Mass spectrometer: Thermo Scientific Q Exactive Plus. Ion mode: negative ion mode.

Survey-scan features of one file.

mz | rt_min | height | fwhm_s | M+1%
349.2027 | 14.15 | 7.3e5 | 3 | 21
568.3631 | 14.15 | 2.7e5 | 5 | 32
152.9784 | 14.15 | 2.0e5 | 35 | -
418.2971 | 14.15 | 8.6e4 | 3 | -
220.1473 | 14.16 | 7.9e5 | 2 | 15
451.3550 | 14.16 | 1.7e5 | 3 | 25
490.3658 | 14.16 | 1.1e5 | 3 | 28
375.2759 | 14.17 | 1.0e5 | 3 | 20
447.0649 | 14.18 | 2.2e5 | 3 | 38
419.3023 | 14.18 | 1.1e5 | 3 | 28
339.2159 | 14.18 | 3.8e5 | 2 | 18
378.2268 | 14.18 | 1.8e5 | 2 | 19
356.2450 | 14.18 | 9.3e4 | 3 | -
362.2709 | 14.19 | 9.3e4 | 2 | 21
461.3644 | 14.20 | 1.2e5 | 3 | 30
373.1639 | 14.21 | 7.9e5 | 3 | 20
412.1750 | 14.21 | 3.2e5 | 3 | 20
507.3703 | 14.21 | 2.0e5 | 5 | 33
351.1821 | 14.21 | 1.4e5 | 3 | 25
441.1516 | 14.21 | 1.3e5 | 3 | 23
477.3442 | 14.23 | 6.5e5 | 3 | 29
516.3552 | 14.24 | 2.5e5 | 3 | 35
325.2755 | 14.24 | 2.5e5 | 3 | 21
488.3028 | 14.26 | 5.5e5 | 3 | 30
591.3200 | 14.26 | 4.7e5 | 4 | 33
471.2738 | 14.26 | 3.3e5 | 3 | 27
510.2847 | 14.26 | 2.0e5 | 3 | 32
523.3650 | 14.26 | 9.8e4 | 4 | 35
84.0079 | 14.26 | 9.7e4 | 10 | -
144.9237 | 14.27 | 9.2e5 | 14 | -
521.3340 | 14.28 | 4.3e5 | 3 | 29
313.2756 | 14.28 | 4.3e5 | 2 | 20
464.3156 | 14.28 | 3.5e5 | 5 | 19
493.3546 | 14.28 | 3.1e5 | 3 | 34
483.2740 | 14.28 | 2.6e5 | 8 | 22
560.3452 | 14.28 | 2.5e5 | 2 | 31
639.4965 | 14.28 | 1.2e5 | 14 | -
447.3488 | 14.28 | 1.1e5 | 3 | 26
539.3240 | 14.28 | 9.7e4 | 3 | 30
356.1876 | 14.29 | 1.7e5 | 2 | 20
312.2552 | 14.30 | 1.7e5 | 3 | -
413.3395 | 14.31 | 1.1e5 | 3 | 27
452.3502 | 14.31 | 8.9e4 | 3 | -
524.3002 | 14.31 | 8.8e4 | 6 | 31
559.3652 | 14.31 | 8.3e4 | 3 | 31
477.3709 | 14.32 | 3.0e5 | 3 | 33
516.3816 | 14.32 | 2.4e5 | 3 | 35
298.0063 | 14.32 | 1.8e5 | 38 | 12
173.9788 | 14.32 | 1.7e5 | 34 | 6
326.9829 | 14.32 | 1.2e5 | 34 | -
258.9954 | 14.32 | 1.2e5 | 39 | -
495.2969 | 14.32 | 9.8e4 | 3 | -
519.2408 | 14.32 | 9.5e4 | 6 | 30
606.2424 | 14.33 | 1.1e5 | 3 | 47
444.3125 | 14.35 | 8.9e4 | 3 | 27
297.2440 | 14.36 | 2.0e5 | 7 | 19
591.3200 | 14.38 | 5.5e5 | 4 | 36
344.2812 | 14.38 | 3.8e5 | 3 | 19
451.2709 | 14.38 | 1.0e5 | 3 | 27
613.3016 | 14.38 | 8.3e4 | 4 | 38
351.2035 | 14.41 | 6.3e5 | 2 | 18
390.2147 | 14.41 | 1.1e5 | 2 | 21
305.1980 | 14.41 | 1.1e5 | 2 | -
547.3500 | 14.42 | 3.6e5 | 3 | 29
586.3608 | 14.42 | 1.9e5 | 3 | 29
401.2342 | 14.42 | 1.6e5 | 2 | 24
355.2287 | 14.42 | 1.3e5 | 2 | -
509.3856 | 14.42 | 1.0e5 | 6 | 27
339.2159 | 14.43 | 3.2e5 | 3 | 19
356.2449 | 14.43 | 2.8e5 | 3 | 23
378.2267 | 14.43 | 2.1e5 | 3 | 20
623.4172 | 14.44 | 1.4e5 | 3 | 37
444.3449 | 14.45 | 2.3e5 | 3 | 26
417.3261 | 14.45 | 1.3e5 | 3 | 25
407.2445 | 14.46 | 1.3e5 | 3 | 24
353.2315 | 14.47 | 2.6e5 | 4 | 18
370.2604 | 14.47 | 1.2e5 | 3 | 20
392.2424 | 14.47 | 1.1e5 | 4 | 24
696.3022 | 14.48 | 1.5e5 | 5 | 46
718.2844 | 14.48 | 8.3e4 | 5 | 42
106.0411 | 14.50 | 9.0e5 | 2 | 5
674.3203 | 14.50 | 2.1e5 | 5 | 39
83.0252 | 14.50 | 9.9e4 | 3 | -
611.2855 | 14.51 | 2.3e5 | 5 | 39
621.5219 | 14.51 | 2.0e5 | 16 | 44
327.2336 | 14.51 | 2.0e5 | 2 | 28
487.1141 | 14.51 | 1.9e5 | 2 | 35
338.2707 | 14.51 | 1.3e5 | 3 | 21
526.1251 | 14.51 | 1.1e5 | 2 | 39
327.2909 | 14.55 | 2.3e5 | 2 | 23
285.2439 | 14.55 | 8.2e5 | 3 | 18
370.2966 | 14.55 | 8.0e5 | 2 | 22
582.5111 | 14.55 | 3.7e5 | 17 | 38
409.3075 | 14.55 | 1.6e5 | 3 | 22
378.2327 | 14.55 | 1.2e5 | 7 | -
353.2008 | 14.58 | 3.3e5 | 6 | 18
417.3016 | 14.58 | 2.6e5 | 3 | 26
163.1129 | 14.60 | 2.4e5 | 3 | 10
424.2500 | 14.60 | 1.3e5 | 3 | 33
297.2440 | 14.60 | 1.1e5 | 5 | 28
